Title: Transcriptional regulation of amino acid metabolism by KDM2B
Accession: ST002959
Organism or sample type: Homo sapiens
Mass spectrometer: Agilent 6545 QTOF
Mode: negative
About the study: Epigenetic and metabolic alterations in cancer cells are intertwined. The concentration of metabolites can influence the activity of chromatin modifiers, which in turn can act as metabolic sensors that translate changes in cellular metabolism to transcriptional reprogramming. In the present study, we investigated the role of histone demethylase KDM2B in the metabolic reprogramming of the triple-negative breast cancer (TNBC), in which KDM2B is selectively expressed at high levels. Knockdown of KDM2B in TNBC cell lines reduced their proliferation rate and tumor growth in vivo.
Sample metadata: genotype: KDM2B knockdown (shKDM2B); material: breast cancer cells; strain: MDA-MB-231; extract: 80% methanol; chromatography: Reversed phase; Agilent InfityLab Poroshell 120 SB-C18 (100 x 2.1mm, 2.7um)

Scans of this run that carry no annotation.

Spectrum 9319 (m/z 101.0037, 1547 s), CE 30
101.0035 999
98.0846 76
82.9928 70
70.9561 205
62.9726 70
57.0333 80

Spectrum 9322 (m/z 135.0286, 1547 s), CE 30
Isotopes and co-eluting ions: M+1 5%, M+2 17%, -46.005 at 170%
135.0280 999
75.0074 808

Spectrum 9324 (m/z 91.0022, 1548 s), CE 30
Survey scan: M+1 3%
77.4501 422
72.9916 806
71.6954 999

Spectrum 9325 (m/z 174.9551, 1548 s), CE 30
146.9594 756
146.0258 258
145.0287 170
131.9431 21
130.9427 999
130.0180 33
118.9647 72
117.0353 37
104.9260 25
103.9190 116
101.0036 406
100.0078 201
87.9237 24
75.0074 62
72.9916 134

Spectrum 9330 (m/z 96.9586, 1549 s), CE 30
96.9584 999
79.9556 41
78.9574 378
69.9538 10

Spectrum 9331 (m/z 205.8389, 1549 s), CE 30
205.8398 38
202.9271 128
176.0361 47
162.9819 44
161.8492 489
160.9525 61
160.8404 387
159.0083 75
157.8621 999
155.8663 39
130.9425 158
125.8718 759
103.9190 76
101.9235 49
101.0036 57
87.9237 47
75.0074 50
72.9916 33

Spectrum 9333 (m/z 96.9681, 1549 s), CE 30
79.9558 100
78.9574 999
71.0520 55

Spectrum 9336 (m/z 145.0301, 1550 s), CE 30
145.0301 999
101.0036 306
87.0244 245

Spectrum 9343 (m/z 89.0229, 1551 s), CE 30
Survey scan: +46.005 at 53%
89.0232 999
76.4811 70

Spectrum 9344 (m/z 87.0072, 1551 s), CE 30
87.0074 999
79.2356 328
71.3398 794
70.2577 323
52.4390 350
52.1125 347

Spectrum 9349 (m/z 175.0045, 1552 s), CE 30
146.9593 623
146.0259 265
145.0286 98
132.0338 27
130.9427 999
118.9647 46
117.0353 31
104.9260 22
103.9188 152
101.0036 301
100.0077 155
75.0074 60
72.9917 83

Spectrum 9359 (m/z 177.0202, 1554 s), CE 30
177.0197 94
175.0038 166
158.9247 29
146.0257 294
141.8677 83
134.8926 27
133.0307 139
131.0151 64
118.8983 32
116.9273 38
115.9193 37
113.0008 40
101.0036 999
100.0077 130
92.9947 30
90.9320 53
78.9574 60

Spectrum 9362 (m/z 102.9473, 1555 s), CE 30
98.6751 253
96.5971 271
94.3272 251
87.9238 999
73.3133 253
53.0403 254
52.8379 246
50.3602 262

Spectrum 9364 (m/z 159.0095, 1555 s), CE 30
159.0102 999
155.8645 21
141.8672 16
130.9824 29
114.9874 10
101.0036 183
100.0077 56
87.9237 12
58.0895 8

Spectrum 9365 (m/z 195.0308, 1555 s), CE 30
195.0301 45
193.0153 45
190.9990 58
176.9033 27
165.8918 72
160.8403 999
148.9185 52
147.9272 40
130.9910 126
119.0152 28
118.8982 147
116.9993 54
107.9142 27
92.9276 342
89.0034 183
88.0075 26
75.0074 37
61.0087 67

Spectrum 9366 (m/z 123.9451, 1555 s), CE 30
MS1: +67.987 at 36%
108.2563 491
73.6490 470
71.4130 999
64.5300 444
57.3450 430

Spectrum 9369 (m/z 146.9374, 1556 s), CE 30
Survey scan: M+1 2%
102.9472 999
93.8373 78
87.9239 482
71.2005 106
50.4672 65

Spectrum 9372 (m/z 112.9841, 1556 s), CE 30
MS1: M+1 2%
112.9837 40
68.9942 999

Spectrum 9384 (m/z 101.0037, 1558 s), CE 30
101.0036 999
87.4859 93

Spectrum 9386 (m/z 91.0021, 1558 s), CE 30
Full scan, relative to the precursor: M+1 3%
86.1774 495
78.3895 458
72.9916 522
71.6943 999
60.6308 430
57.0243 438
56.6366 412

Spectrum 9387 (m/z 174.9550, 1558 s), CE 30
146.9592 547
146.0260 157
145.0284 118
130.9427 999
118.9647 51
117.0353 33
104.9271 43
103.9191 146
101.0036 316
100.0078 164
87.9237 21
75.0075 70
72.9918 80

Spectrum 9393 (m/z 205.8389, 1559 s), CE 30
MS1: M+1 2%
202.9269 168
176.9703 50
176.0361 50
162.9819 67
161.8489 555
160.9525 82
160.8403 373
159.0083 90
157.8620 999
146.9372 62
130.9425 270
125.8717 762
115.9430 50
103.9180 51
101.9235 62
101.0036 66
87.9237 67
75.0074 78

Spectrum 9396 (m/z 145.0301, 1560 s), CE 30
145.0302 999
139.1455 70
133.1765 73
103.9190 95
101.0036 253
100.0077 79
87.0244 234
71.0526 218

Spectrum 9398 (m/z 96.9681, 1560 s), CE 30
79.9556 108
78.9574 999
71.1117 62

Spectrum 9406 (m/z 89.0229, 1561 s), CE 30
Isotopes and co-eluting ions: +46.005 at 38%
89.0231 999
72.1258 83
70.6673 67
62.5985 67
60.9915 131
59.0434 65
58.5720 57
57.5019 57

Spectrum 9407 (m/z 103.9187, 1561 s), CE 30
103.9190 999
87.9238 191
75.0074 329
72.9917 784
60.0903 72
59.0124 288

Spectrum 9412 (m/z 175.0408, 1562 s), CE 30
175.0412 761
146.9593 517
146.0259 318
145.0284 100
131.9431 21
130.9426 999
118.9647 51
117.0353 27
104.9271 36
103.9192 120
101.0036 316
100.0078 151
87.9237 20
75.0074 43
72.9916 63

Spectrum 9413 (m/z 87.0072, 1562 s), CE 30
87.0074 999
79.0946 239
77.9183 233
75.0376 217
74.0596 215
72.9697 289
71.0350 228
54.8942 204
51.0206 193

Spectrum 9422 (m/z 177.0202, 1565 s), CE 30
177.0189 82
175.0034 168
174.0090 24
158.9247 25
146.0255 296
141.8672 54
134.8941 46
134.0260 22
133.0305 112
131.0151 60
118.8984 74
115.9193 49
103.9190 29
101.0035 999
100.0075 106
92.9947 24
90.9320 65
78.9574 36

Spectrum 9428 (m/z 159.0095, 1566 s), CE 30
159.0102 999
155.8645 20
148.8306 10
143.1826 11
141.8672 15
130.9824 34
129.8691 11
120.0041 10
115.0190 10
101.0035 187
100.0080 51
87.9237 24
75.0074 11
72.9916 11

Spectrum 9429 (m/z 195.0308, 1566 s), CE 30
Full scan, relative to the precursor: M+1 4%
195.0301 74
193.0153 98
190.9990 79
165.8918 112
160.8403 999
148.9185 109
147.9272 39
146.0258 58
130.9907 188
119.0140 39
118.8982 359
116.9993 102
92.9275 767
89.0035 217
87.0968 39
75.0074 65
61.0087 74
50.9294 39

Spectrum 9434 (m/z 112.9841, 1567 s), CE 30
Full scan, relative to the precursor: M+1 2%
112.9848 41
68.9942 999

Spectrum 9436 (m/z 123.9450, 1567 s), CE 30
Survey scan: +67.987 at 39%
106.0461 999
86.7126 907
83.8368 898
82.5080 872
69.0209 871
63.2332 883
54.2696 951

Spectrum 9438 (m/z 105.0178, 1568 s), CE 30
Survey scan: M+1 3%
105.0178 999
87.9238 63
75.0074 136
72.9916 639
59.0125 209

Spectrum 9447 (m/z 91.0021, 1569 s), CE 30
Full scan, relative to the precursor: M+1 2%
72.9916 458
71.2433 999
52.8601 473

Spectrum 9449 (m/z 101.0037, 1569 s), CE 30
101.0035 999
90.6088 115
68.9600 114

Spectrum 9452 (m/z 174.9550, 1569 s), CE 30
163.9393 23
146.9595 475
146.0257 144
145.0289 87
130.9427 999
118.9647 35
104.9271 26
103.9191 108
101.0037 266
100.0068 135
75.0075 63
72.9917 76

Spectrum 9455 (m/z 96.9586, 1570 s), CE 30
96.9584 999
79.9556 32
78.9574 367
78.0987 9

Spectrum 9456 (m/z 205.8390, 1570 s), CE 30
202.9266 275
176.9703 69
162.9819 89
161.8491 560
160.9525 95
160.8404 468
159.0083 67
157.8620 999
146.9372 73
130.9425 393
125.8718 902
117.0353 56
103.9190 144
101.0036 89
87.9237 87
85.9283 82
75.0074 93
72.9916 61

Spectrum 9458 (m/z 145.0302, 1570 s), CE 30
145.0299 999
101.0036 159
97.7162 77
87.0244 262
83.6144 81
71.2912 245

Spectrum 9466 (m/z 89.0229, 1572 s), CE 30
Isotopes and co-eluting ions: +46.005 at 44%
89.0233 999
70.4480 312
66.8801 75
59.0124 146

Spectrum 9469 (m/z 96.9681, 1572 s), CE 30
79.9556 99
78.9574 999
70.9822 22

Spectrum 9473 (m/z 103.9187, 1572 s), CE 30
103.9191 999
87.9238 137
75.0074 115
72.9917 703
69.9593 58
59.0124 234

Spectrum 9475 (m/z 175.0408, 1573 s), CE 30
175.0412 757
163.9393 20
146.9593 481
146.0258 252
145.0285 85
132.0338 21
130.9427 999
118.9647 35
117.0353 25
104.9260 28
103.9190 121
101.0037 274
100.0068 154
87.9237 24
75.0074 37
72.9916 60
70.9941 30

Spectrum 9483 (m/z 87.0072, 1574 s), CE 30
87.0074 999
81.9626 380
65.5383 358
63.5237 415
60.9112 386
50.8268 361

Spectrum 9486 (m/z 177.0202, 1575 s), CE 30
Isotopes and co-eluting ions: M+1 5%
177.0193 107
175.0044 182
147.0285 27
146.0258 250
141.8672 76
134.8941 41
133.0309 116
132.0338 20
131.0151 58
118.8983 101
116.9273 43
115.9193 66
103.9190 41
101.0036 999
100.0077 117
92.9938 35
90.9320 126
78.9574 34

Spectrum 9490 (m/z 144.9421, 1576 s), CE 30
128.9545 298
101.0036 733
87.0244 999

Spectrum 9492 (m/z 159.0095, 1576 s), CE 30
159.0102 999
155.8645 10
144.9837 9
141.8656 16
130.9824 33
115.0202 12
101.0036 163
100.0078 56
97.0644 10
87.9237 16
69.0644 10

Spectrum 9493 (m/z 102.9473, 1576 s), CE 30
87.9237 999
86.4711 152
71.9072 228

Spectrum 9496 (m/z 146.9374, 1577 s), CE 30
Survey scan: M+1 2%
123.5366 67
102.9470 999
87.9238 522
80.1812 69
71.4021 172

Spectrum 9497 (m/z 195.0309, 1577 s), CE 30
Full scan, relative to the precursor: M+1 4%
195.0301 53
193.0178 79
190.9990 124
183.1852 39
165.8918 139
164.8952 77
160.8403 999
148.9185 153
130.9909 188
118.8983 459
116.9993 143
103.9190 41
92.9275 898
91.9196 69
89.0033 257
75.0074 93
61.0087 122

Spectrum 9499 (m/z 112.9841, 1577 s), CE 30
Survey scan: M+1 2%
112.9848 61
68.9942 999

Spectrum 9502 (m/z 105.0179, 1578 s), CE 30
105.0179 999
87.9238 91
75.0074 141
72.9917 581
59.0125 170

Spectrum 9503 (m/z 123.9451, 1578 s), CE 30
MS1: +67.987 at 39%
95.3575 695
94.9297 784
87.1431 900
82.9669 734
75.4530 799
71.4147 999
63.6174 769
59.8389 703
53.0740 691

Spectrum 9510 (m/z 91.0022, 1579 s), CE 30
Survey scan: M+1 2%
73.7432 461
71.6011 999

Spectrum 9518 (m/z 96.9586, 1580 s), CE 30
96.9584 999
79.9556 38
78.9574 388
60.0634 9

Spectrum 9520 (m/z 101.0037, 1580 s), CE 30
101.0037 999
59.2782 81
57.7046 86

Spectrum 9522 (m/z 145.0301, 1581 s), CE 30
145.0301 999
101.9509 83
101.0036 233
87.0244 273

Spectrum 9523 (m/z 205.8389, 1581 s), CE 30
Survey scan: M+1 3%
202.9273 209
176.9703 63
161.8492 555
160.9525 128
160.8403 390
159.0083 110
157.8622 999
146.9372 75
130.9429 338
125.8718 737
115.9418 55
103.9191 148
101.9235 99
101.0036 86
90.9320 53
87.9237 58
75.0074 52
72.9916 66

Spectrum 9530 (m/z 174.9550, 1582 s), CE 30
146.9594 458
146.0257 135
145.0285 100
130.9426 999
118.9647 41
104.9260 27
103.9189 129
101.0036 216
100.0078 125
75.0073 68
72.9917 67

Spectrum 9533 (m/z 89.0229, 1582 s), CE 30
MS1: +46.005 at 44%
89.0231 999
72.9916 89
60.9915 149
59.0124 122

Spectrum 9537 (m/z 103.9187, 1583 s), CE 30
103.9189 999
95.9850 60
87.9238 109
75.0074 184
72.9916 660
59.0124 237

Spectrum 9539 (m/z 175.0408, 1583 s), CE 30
175.0412 609
146.9593 511
146.0258 250
145.0285 92
131.9431 24
130.9427 999
118.9651 56
117.0353 30
104.9271 28
103.9191 131
101.0036 237
100.0077 136
75.0074 43
72.9916 55

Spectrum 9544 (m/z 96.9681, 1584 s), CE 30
79.9556 94
78.9574 999
71.3535 68

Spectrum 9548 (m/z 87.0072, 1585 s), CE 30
87.0074 999
72.6950 493
69.4136 429
51.6481 375

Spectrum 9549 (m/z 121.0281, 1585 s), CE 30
121.0280 999
117.2723 62
104.6788 59
90.2012 63
71.2552 120

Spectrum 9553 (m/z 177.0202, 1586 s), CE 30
177.0220 87
175.0036 209
158.9247 30
146.0257 330
141.8672 69
134.8941 42
133.0294 140
131.0151 60
118.8981 98
116.9273 38
115.9193 58
113.0008 21
103.9190 32
101.0035 999
100.0074 118
90.9318 90
78.9574 42
75.0074 22

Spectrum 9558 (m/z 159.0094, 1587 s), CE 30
159.0102 999
155.8645 15
130.9824 43
129.8677 10
115.9193 12
114.9874 13
105.8713 9
101.0036 162
100.0077 57
97.0644 11
87.9237 16

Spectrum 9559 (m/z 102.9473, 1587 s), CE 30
87.9238 999
74.0983 305
70.3494 867
67.0902 257

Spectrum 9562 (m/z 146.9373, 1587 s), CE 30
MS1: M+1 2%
103.9190 132
102.9470 999
90.9320 75
87.9238 482
51.9299 58

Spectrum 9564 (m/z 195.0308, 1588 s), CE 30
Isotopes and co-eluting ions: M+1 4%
195.0301 66
193.0153 101
190.9990 64
165.8918 93
160.8419 999
148.9167 83
147.9254 35
130.9904 179
118.8983 286
116.9993 80
107.9142 43
92.9275 609
91.9204 51
89.0041 220
71.8916 65
61.0087 98

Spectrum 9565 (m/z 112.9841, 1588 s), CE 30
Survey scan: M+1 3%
112.9837 38
68.9943 999

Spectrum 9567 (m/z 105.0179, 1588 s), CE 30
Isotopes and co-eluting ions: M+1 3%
105.0178 999
87.9238 91
75.0074 92
72.9916 468
59.0124 85

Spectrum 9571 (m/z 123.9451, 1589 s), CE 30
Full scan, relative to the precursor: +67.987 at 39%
103.8326 401
98.0616 485
95.0122 539
83.8091 521
71.4147 999
